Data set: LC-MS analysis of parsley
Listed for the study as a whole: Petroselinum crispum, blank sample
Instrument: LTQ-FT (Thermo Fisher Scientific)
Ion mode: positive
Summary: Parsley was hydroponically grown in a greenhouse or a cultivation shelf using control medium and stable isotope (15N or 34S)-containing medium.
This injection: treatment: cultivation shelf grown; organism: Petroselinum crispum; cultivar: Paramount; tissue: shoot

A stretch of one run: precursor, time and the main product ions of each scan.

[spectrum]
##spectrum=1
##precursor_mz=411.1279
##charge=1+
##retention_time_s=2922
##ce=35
#1 176.1689 0.12
#2 193.2129 0.18
#3 209.0800 0.33
#4 235.1824 0.17
#5 241.0130 0.13
#6 261.1269 1.00
#7 265.1841 0.15
#8 289.2166 0.78
#9 291.0155 0.11
#10 307.1855 0.11
#11 336.0223 0.23
#12 347.1133 0.16
#13 375.3484 0.25
#14 379.2808 0.14
#15 381.1993 0.11
#16 392.6983 0.51
#17 393.3200 0.79
#18 396.0994 0.22

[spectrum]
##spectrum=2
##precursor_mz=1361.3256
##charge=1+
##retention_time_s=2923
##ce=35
#1 775.3515 1.00
#2 875.4513 0.26

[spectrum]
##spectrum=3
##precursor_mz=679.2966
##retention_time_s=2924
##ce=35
#1 401.1995 0.05
#2 464.3606 0.14
#3 490.3022 0.13
#4 508.2726 0.06
#5 522.2391 0.29
#6 603.2736 0.05
#7 611.3081 0.05
#8 629.3637 0.14
#9 643.4127 0.07
#10 647.3159 1.00
#11 661.3082 0.04

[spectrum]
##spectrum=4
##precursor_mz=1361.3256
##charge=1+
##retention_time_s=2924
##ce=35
#1 1084.8754 1.00

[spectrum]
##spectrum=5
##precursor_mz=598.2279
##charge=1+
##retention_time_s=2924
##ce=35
#1 252.1041 0.24
#2 270.2280 0.17
#3 416.2552 0.32
#4 434.3199 1.00
#5 452.3292 0.11
#6 455.2222 0.03

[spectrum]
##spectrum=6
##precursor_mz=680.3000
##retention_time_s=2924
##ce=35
#1 401.2383 0.05
#2 464.2985 0.12
#3 490.2578 0.08
#4 508.1206 0.08
#5 522.2285 0.30
#6 523.3251 0.03
#7 603.2921 0.04
#8 611.3010 0.05
#9 629.2303 0.11
#10 643.2104 0.07
#11 647.3163 1.00
#12 648.3769 0.12
#13 661.2576 0.04

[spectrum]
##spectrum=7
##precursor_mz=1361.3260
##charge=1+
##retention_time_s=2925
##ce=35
#1 893.6345 0.18
#2 1098.8979 1.00

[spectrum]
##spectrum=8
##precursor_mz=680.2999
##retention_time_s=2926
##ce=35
#1 401.2488 0.04
#2 464.2609 0.14
#3 465.3921 0.03
#4 490.2352 0.10
#5 508.1303 0.09
#6 522.2530 0.28
#7 523.3177 0.07
#8 603.2966 0.04
#9 611.3162 0.04
#10 629.2662 0.10
#11 630.3295 0.04
#12 643.2636 0.07
#13 647.3098 1.00
#14 648.2792 0.32
#15 661.3151 0.04

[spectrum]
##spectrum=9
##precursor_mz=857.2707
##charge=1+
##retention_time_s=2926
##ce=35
#1 392.8164 0.11
#2 410.2622 0.24
#3 542.6112 0.58
#4 585.9426 0.36
#5 590.4955 0.24
#6 593.1606 0.47
#7 601.8314 0.67
#8 627.8336 0.33
#9 647.4454 0.43
#10 673.7738 0.38
#11 680.7182 0.41
#12 724.4417 0.30
#13 813.6691 0.15
#14 821.8751 0.20
#15 824.6819 0.42
#16 839.6840 1.00

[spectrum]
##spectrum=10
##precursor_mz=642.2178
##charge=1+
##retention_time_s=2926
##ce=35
#1 252.1393 0.11
#2 398.3011 0.03
#3 416.1785 0.08
#4 434.2331 0.44
#5 460.2001 0.03
#6 478.3079 0.09
#7 598.2701 1.00

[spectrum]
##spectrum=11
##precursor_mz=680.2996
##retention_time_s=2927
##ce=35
#1 401.2081 0.05
#2 464.2704 0.12
#3 465.3494 0.04
#4 490.2751 0.10
#5 491.2590 0.03
#6 508.1187 0.08
#7 522.2200 0.30
#8 523.3305 0.07
#9 603.2471 0.04
#10 611.2960 0.04
#11 629.2276 0.10
#12 630.3845 0.04
#13 643.3020 0.06
#14 647.3129 1.00
#15 648.3770 0.33
#16 661.2366 0.04

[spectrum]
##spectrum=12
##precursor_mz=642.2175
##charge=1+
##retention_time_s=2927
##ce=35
#1 252.0847 0.11
#2 416.1815 0.07
#3 434.1967 0.43
#4 478.2532 0.12
#5 598.2213 1.00

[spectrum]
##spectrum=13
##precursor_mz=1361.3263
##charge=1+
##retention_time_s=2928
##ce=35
#1 682.0957 0.33
#2 1050.8762 0.24
#3 1233.3743 0.35
#4 1275.5728 0.61
#5 1330.4637 0.49
#6 1344.5657 1.00

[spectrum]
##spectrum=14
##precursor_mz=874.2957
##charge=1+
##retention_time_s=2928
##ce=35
#1 526.5942 0.18
#2 548.8824 0.13
#3 683.0577 0.13
#4 761.6681 0.10
#5 774.4952 1.00
#6 799.4768 0.07
#7 828.5249 0.08
#8 855.9321 0.16
#9 856.5325 0.12

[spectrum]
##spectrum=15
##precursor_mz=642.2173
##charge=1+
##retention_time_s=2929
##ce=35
#1 234.1227 0.03
#2 252.1465 0.11
#3 416.1978 0.07
#4 434.2145 0.47
#5 478.2191 0.12
#6 598.2218 1.00

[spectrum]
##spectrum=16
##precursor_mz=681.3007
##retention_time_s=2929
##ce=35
#1 258.1388 0.04
#2 286.1065 0.10
#3 301.0928 1.00
#4 463.1702 0.06
#5 505.1845 0.03
#6 549.1467 0.46
#7 595.1429 0.07
#8 648.3014 0.10
#9 649.4198 0.03

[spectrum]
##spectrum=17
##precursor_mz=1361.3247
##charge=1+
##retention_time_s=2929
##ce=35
#1 682.1631 0.72
#2 921.6658 1.00
#3 935.7451 0.25
#4 1010.1075 0.56
#5 1274.9910 0.34
#6 1329.3989 0.40
#7 1330.3416 0.42
#8 1331.7878 0.38
#9 1335.2412 0.31

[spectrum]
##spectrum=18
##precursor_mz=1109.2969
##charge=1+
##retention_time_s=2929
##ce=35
#1 586.2026 0.38
#2 803.4806 0.45
#3 934.5248 0.94
#4 935.7128 0.38
#5 965.8845 0.50
#6 969.2294 0.99
#7 1011.0081 1.00
#8 1032.5406 0.99
#9 1037.5067 0.19

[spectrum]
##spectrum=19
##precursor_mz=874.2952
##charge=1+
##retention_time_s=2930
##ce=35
#1 331.3709 0.22
#2 476.3038 0.26
#3 503.5361 0.43
#4 505.5254 0.10
#5 542.2970 0.16
#6 579.4524 0.26
#7 626.7646 0.27
#8 631.3693 0.11
#9 643.4724 0.16
#10 711.6362 0.21
#11 742.8109 0.09
#12 788.0924 0.32
#13 855.4861 1.00

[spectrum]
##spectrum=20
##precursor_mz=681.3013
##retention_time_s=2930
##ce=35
#1 286.1446 0.09
#2 301.1113 1.00
#3 463.1498 0.05
#4 505.1391 0.04
#5 549.2202 0.49
#6 595.1434 0.07
#7 648.2818 0.10
#8 649.3843 0.04

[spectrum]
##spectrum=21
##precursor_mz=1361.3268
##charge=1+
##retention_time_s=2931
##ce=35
#1 589.2026 0.13
#2 681.9829 0.13
#3 901.6700 0.52
#4 961.3040 0.07
#5 1059.4358 0.11
#6 1346.6255 1.00

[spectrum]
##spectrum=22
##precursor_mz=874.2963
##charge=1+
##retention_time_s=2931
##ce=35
#1 315.3324 0.79
#2 500.3717 0.62
#3 550.0710 0.91
#4 571.3638 0.69
#5 626.3073 0.60
#6 647.3901 0.47
#7 689.5664 0.56
#8 813.4489 0.59
#9 829.4764 0.34
#10 855.7470 1.00

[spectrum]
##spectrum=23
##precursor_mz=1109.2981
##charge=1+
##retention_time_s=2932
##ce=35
#1 473.2351 0.17
#2 561.3922 0.33
#3 704.4302 0.20
#4 734.6495 0.34
#5 758.5389 0.12
#6 779.8719 0.28
#7 855.6427 0.10
#8 898.1560 0.54
#9 977.2478 0.07
#10 1066.2906 0.28
#11 1069.2542 1.00
#12 1091.5289 0.18

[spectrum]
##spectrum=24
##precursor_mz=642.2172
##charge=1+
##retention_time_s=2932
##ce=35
#1 252.1458 0.12
#2 416.1189 0.05
#3 434.2534 0.43
#4 435.2306 0.10
#5 478.2097 0.12
#6 479.3035 0.03
#7 598.2546 1.00
#8 599.2110 0.27

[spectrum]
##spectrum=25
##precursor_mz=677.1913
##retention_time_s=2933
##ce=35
#1 302.9600 0.08
#2 344.1610 0.34
#3 358.4024 0.51
#4 457.6830 0.34
#5 520.4276 0.32
#6 522.3710 0.27
#7 572.9396 0.24
#8 579.5652 0.34
#9 601.3468 0.12
#10 609.9102 0.21
#11 627.6382 0.05
#12 633.0135 0.13
#13 641.4033 0.11
#14 659.4548 1.00

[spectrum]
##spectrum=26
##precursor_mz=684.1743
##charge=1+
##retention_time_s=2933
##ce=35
#1 286.0683 0.10
#2 287.0989 0.09
#3 288.1962 0.08
#4 301.1231 1.00
#5 302.1505 0.94
#6 303.1313 0.73
#7 304.1362 0.10
#8 463.2322 0.04
#9 464.3026 0.05
#10 465.1112 0.04
#11 507.1865 0.06
#12 549.1578 0.13
#13 550.1467 0.28
#14 551.1832 0.99
#15 552.2254 0.17
#16 596.4382 0.04
#17 597.2347 0.16
#18 651.3632 0.09

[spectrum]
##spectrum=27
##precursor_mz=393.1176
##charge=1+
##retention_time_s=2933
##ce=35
#1 217.1143 0.03
#2 243.1548 0.04
#3 271.1451 0.22
#4 289.1174 1.00
#5 307.2001 0.05
#6 375.1167 0.18

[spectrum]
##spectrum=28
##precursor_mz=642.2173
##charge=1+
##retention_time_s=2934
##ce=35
#1 252.1442 0.11
#2 416.2811 0.07
#3 434.1609 0.43
#4 435.2997 0.11
#5 478.2238 0.15
#6 598.2042 1.00
#7 599.2252 0.33

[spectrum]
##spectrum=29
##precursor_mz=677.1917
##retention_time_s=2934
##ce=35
#1 271.1658 0.23
#2 429.0319 0.08
#3 444.0910 0.13
#4 468.3501 0.05
#5 504.5764 0.34
#6 520.6353 0.11
#7 522.5341 0.06
#8 524.2767 0.19
#9 575.4905 0.08
#10 599.6339 0.17
#11 603.3723 0.17
#12 609.4961 0.10
#13 613.2922 0.10
#14 623.1734 0.09
#15 645.4118 1.00
#16 649.6730 0.07
#17 658.5018 0.41
#18 659.3410 0.75

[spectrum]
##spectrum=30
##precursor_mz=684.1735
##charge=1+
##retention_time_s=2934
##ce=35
#1 258.1582 0.04
#2 286.1308 0.10
#3 287.1119 0.09
#4 288.0965 0.09
#5 301.1338 1.00
#6 302.1588 0.95
#7 303.1402 0.87
#8 304.2465 0.15
#9 464.1497 0.04
#10 465.2131 0.06
#11 507.2480 0.05
#12 549.1912 0.14
#13 550.3683 0.36
#14 551.1794 0.79
#15 552.2101 0.28
#16 597.1125 0.15
#17 598.2728 0.04
#18 651.3528 0.11

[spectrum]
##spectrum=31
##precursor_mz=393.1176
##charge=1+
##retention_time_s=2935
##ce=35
#1 271.1273 0.20
#2 289.1037 1.00
#3 307.2213 0.06
#4 375.1056 0.18

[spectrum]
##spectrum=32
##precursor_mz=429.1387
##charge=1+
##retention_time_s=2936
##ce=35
#1 181.1082 0.16
#2 205.1056 0.33
#3 247.1789 0.17
#4 265.1141 0.13
#5 289.0928 0.20
#6 367.0255 0.13
#7 375.3021 0.20
#8 384.2148 0.16
#9 385.2340 0.12
#10 392.9999 0.67
#11 398.2643 0.16
#12 399.3301 0.12
#13 400.4247 0.43
#14 401.3407 0.21
#15 402.3223 0.17
#16 410.2162 0.38
#17 411.1360 1.00
#18 412.2062 0.13

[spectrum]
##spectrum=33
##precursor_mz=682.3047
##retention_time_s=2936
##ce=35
#1 286.1082 0.10
#2 287.1789 0.07
#3 301.0810 1.00
#4 302.1031 0.85
#5 464.2217 0.05
#6 506.2110 0.04
#7 524.1944 0.05
#8 549.1575 0.32
#9 550.1541 0.69
#10 595.1360 0.04
#11 596.2762 0.07
#12 649.2536 0.24
#13 650.3951 0.09

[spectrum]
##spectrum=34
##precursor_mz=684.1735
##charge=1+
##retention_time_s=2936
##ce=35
#1 258.0902 0.04
#2 286.0871 0.09
#3 287.1359 0.08
#4 288.1093 0.08
#5 301.1254 0.95
#6 302.1432 0.88
#7 303.1570 0.76
#8 304.1384 0.08
#9 435.2096 0.04
#10 465.1855 0.07
#11 507.2202 0.04
#12 549.2160 0.13
#13 550.1747 0.28
#14 551.1402 1.00
#15 552.2590 0.18
#16 597.1559 0.11
#17 651.3755 0.11
#18 665.1857 0.03

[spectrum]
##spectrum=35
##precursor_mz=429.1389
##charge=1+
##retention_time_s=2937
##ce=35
#1 181.1078 0.19
#2 190.8590 0.19
#3 205.1051 0.29
#4 247.0920 0.35
#5 254.2740 0.21
#6 263.7820 0.27
#7 289.2205 0.27
#8 307.1143 0.31
#9 366.3228 0.26
#10 369.3929 0.33
#11 386.4368 0.30
#12 393.0539 0.35
#13 400.3195 0.58
#14 401.3347 0.64
#15 402.4658 0.22
#16 410.3692 0.50
#17 411.1791 1.00
#18 412.3970 0.37

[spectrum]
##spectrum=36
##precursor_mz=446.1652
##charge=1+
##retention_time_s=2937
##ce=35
#1 145.0507 0.05
#2 149.0326 0.05
#3 153.0489 0.09
#4 173.0970 0.08
#5 181.0420 0.75
#6 188.9635 0.09
#7 205.0190 1.00
#8 223.1268 0.07
#9 230.9794 0.08
#10 247.0597 0.70
#11 248.0414 0.07
#12 266.0099 0.13
#13 271.1364 0.13
#14 289.1632 0.50
#15 375.1077 0.14
#16 393.0060 0.64
#17 411.2235 0.06
#18 428.8494 0.12

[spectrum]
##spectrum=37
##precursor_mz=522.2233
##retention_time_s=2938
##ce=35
#1 203.9879 0.03
#2 337.2256 0.27
#3 351.2255 0.04
#4 357.1172 0.17
#5 369.2642 0.34
#6 373.2318 0.03
#7 446.2711 0.03
#8 490.2615 1.00
#9 494.4047 0.04
#10 504.3142 0.06

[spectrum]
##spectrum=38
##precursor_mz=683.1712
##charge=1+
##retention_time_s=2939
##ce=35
#1 258.0999 0.03
#2 286.0772 0.07
#3 287.1083 0.09
#4 301.0637 1.00
#5 302.0912 0.97
#6 303.1174 0.20
#7 434.2664 0.03
#8 464.1733 0.04
#9 465.1197 0.04
#10 525.2866 0.03
#11 549.3853 0.24
#12 550.1903 0.61
#13 551.1578 0.28
#14 596.1041 0.09
#15 597.1910 0.03
#16 649.7225 0.03
#17 650.3563 0.16

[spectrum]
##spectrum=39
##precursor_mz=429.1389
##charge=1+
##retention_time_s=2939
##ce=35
#1 181.1114 0.32
#2 205.0609 0.33
#3 247.0873 0.27
#4 289.1624 0.49
#5 307.1091 0.19
#6 370.3977 0.10
#7 375.3053 0.12
#8 382.1793 0.13
#9 385.2948 0.28
#10 386.3639 0.21
#11 392.2937 0.15
#12 393.0023 0.66
#13 399.7384 0.20
#14 400.4678 0.24
#15 401.2479 0.22
#16 410.3287 0.46
#17 411.2602 1.00
#18 412.4050 0.16

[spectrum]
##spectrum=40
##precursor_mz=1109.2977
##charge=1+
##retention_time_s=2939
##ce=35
#1 313.3272 0.37
#2 685.5548 0.32
#3 910.8921 0.27
#4 980.6785 0.16
#5 990.5609 0.19
#6 994.2109 0.08
#7 1049.9935 0.19
#8 1065.8315 0.39
#9 1077.4362 1.00
#10 1080.5129 0.50
#11 1090.3361 0.40

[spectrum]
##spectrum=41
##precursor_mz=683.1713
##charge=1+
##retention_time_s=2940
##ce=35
#1 258.1550 0.03
#2 286.1445 0.11
#3 287.1556 0.09
#4 301.1052 0.93
#5 302.1293 1.00
#6 303.1434 0.15
#7 434.1672 0.05
#8 464.1444 0.05
#9 506.1859 0.04
#10 549.1642 0.20
#11 550.1574 0.83
#12 551.2171 0.21
#13 596.2153 0.08
#14 650.2746 0.14

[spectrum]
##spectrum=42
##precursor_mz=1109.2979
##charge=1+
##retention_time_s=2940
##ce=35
#1 605.4201 1.00
#2 706.4635 0.45
#3 796.9785 0.19
#4 929.2347 0.15
#5 946.2129 0.13
#6 1069.4933 0.74

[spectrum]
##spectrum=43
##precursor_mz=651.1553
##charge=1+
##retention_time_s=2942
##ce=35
#1 271.0698 1.00
#2 433.0773 0.05
#3 475.1959 0.04
#4 519.2138 0.57
#5 565.1866 0.05

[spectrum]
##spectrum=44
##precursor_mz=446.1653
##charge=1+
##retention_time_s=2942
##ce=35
#1 145.0484 0.04
#2 149.0394 0.05
#3 152.9742 0.10
#4 172.9362 0.04
#5 181.0012 1.00
#6 189.0683 0.06
#7 205.0131 0.68
#8 223.0174 0.05
#9 230.9805 0.06
#10 247.0871 0.46
#11 248.1698 0.06
#12 266.0453 0.10
#13 271.0769 0.09
#14 289.0511 0.37
#15 375.1516 0.10
#16 393.0771 0.45
#17 411.0993 0.04
#18 429.0038 0.10

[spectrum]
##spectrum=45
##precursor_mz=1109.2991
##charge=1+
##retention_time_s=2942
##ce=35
#1 464.4583 0.34
#2 609.3211 1.00
#3 680.1614 0.87
#4 741.8112 0.87
#5 861.2899 0.93
#6 904.2369 0.20
#7 979.3340 0.67
#8 1090.3650 0.67

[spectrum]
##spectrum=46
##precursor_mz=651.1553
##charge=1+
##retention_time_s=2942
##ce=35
#1 271.0833 1.00
#2 272.0547 0.16
#3 433.1838 0.05
#4 475.2395 0.04
#5 519.1337 0.62
#6 520.1501 0.15
#7 565.1470 0.06

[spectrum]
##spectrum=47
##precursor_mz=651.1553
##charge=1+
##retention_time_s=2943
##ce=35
#1 271.0626 1.00
#2 433.0869 0.06
#3 475.1600 0.03
#4 519.1568 0.58
#5 565.1838 0.07

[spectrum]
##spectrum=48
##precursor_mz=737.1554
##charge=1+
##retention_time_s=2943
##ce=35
#1 271.0746 1.00
#2 433.1699 0.05
#3 475.1778 0.03
#4 489.2670 0.06
#5 519.2569 0.63
#6 651.2053 0.19
#7 719.1619 0.05

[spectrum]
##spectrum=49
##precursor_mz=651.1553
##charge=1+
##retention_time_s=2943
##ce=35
#1 271.0581 1.00
#2 272.0651 0.13
#3 433.0814 0.04
#4 475.2196 0.04
#5 519.1381 0.63
#6 520.1424 0.15
#7 565.1021 0.06

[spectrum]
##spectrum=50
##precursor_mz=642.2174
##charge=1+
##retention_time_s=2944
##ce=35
#1 252.1104 0.08
#2 253.0947 0.06
#3 417.2729 0.05
#4 434.1657 0.15
#5 435.2018 0.33
#6 436.2980 0.04
#7 478.2271 0.04
#8 479.3151 0.10
#9 598.5156 0.11
#10 599.2559 1.00
#11 600.2155 0.20

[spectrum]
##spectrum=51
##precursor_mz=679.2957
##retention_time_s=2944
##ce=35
#1 401.2950 0.04
#2 464.2496 0.12
#3 490.2839 0.11
#4 508.2548 0.08
#5 522.2826 0.30
#6 603.2684 0.04
#7 611.3732 0.04
#8 629.2628 0.12
#9 643.3453 0.08
#10 647.3273 1.00
#11 661.3481 0.03

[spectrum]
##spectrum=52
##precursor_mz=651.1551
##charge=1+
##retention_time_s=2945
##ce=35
#1 271.1065 1.00
#2 433.2341 0.06
#3 475.2068 0.03
#4 519.1782 0.57
#5 565.2441 0.05

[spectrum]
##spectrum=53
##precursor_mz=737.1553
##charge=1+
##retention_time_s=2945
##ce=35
#1 271.0425 1.00
#2 433.0668 0.05
#3 475.2281 0.03
#4 489.2356 0.05
#5 519.1283 0.60
#6 651.1809 0.17

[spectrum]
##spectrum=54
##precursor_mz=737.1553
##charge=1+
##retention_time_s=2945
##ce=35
#1 271.0992 1.00
#2 272.1122 0.14
#3 433.0483 0.05
#4 475.1898 0.03
#5 489.1884 0.06
#6 519.1324 0.56
#7 520.2667 0.16
#8 651.1886 0.14
#9 652.1623 0.04
#10 719.2162 0.04

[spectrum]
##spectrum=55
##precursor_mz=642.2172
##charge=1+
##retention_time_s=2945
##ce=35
#1 252.1315 0.08
#2 253.1743 0.07
#3 417.1893 0.04
#4 434.1747 0.14
#5 435.2198 0.29
#6 436.2726 0.06
#7 478.2322 0.05
#8 479.2333 0.09
#9 599.2026 1.00
#10 600.2043 0.19

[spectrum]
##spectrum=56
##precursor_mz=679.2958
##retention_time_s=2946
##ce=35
#1 401.3162 0.04
#2 464.2824 0.14
#3 490.2401 0.12
#4 508.1130 0.08
#5 522.2516 0.30
#6 603.2984 0.05
#7 611.3326 0.04
#8 629.2200 0.13
#9 643.3469 0.07
#10 647.3213 1.00

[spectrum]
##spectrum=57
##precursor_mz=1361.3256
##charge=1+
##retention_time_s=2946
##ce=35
#1 773.6810 0.24
#2 1331.6813 0.11
#3 1342.4858 1.00

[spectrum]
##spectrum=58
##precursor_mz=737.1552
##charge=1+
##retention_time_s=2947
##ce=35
#1 271.1189 1.00
#2 272.1598 0.08
#3 433.1005 0.05
#4 489.1905 0.06
#5 519.1672 0.61
#6 520.1993 0.09
#7 651.1862 0.15
#8 719.1514 0.04

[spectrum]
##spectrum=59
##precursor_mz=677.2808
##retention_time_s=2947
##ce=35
#1 373.3801 0.05
#2 378.1593 0.04
#3 417.2555 0.03
#4 520.2895 0.25
#5 522.1833 0.12
#6 534.3052 0.05
#7 544.3289 0.07
#8 613.4154 0.07
#9 627.3627 0.13
#10 630.1633 0.11
#11 644.3536 0.03
#12 645.4338 0.06
#13 649.5999 0.09
#14 659.2623 1.00

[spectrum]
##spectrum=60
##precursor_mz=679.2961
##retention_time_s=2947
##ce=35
#1 401.2603 0.05
#2 464.3638 0.14
#3 490.2180 0.12
#4 508.2343 0.09
#5 522.2745 0.32
#6 603.3120 0.04
#7 611.3058 0.05
#8 629.2435 0.12
#9 643.3339 0.07
#10 647.3137 1.00
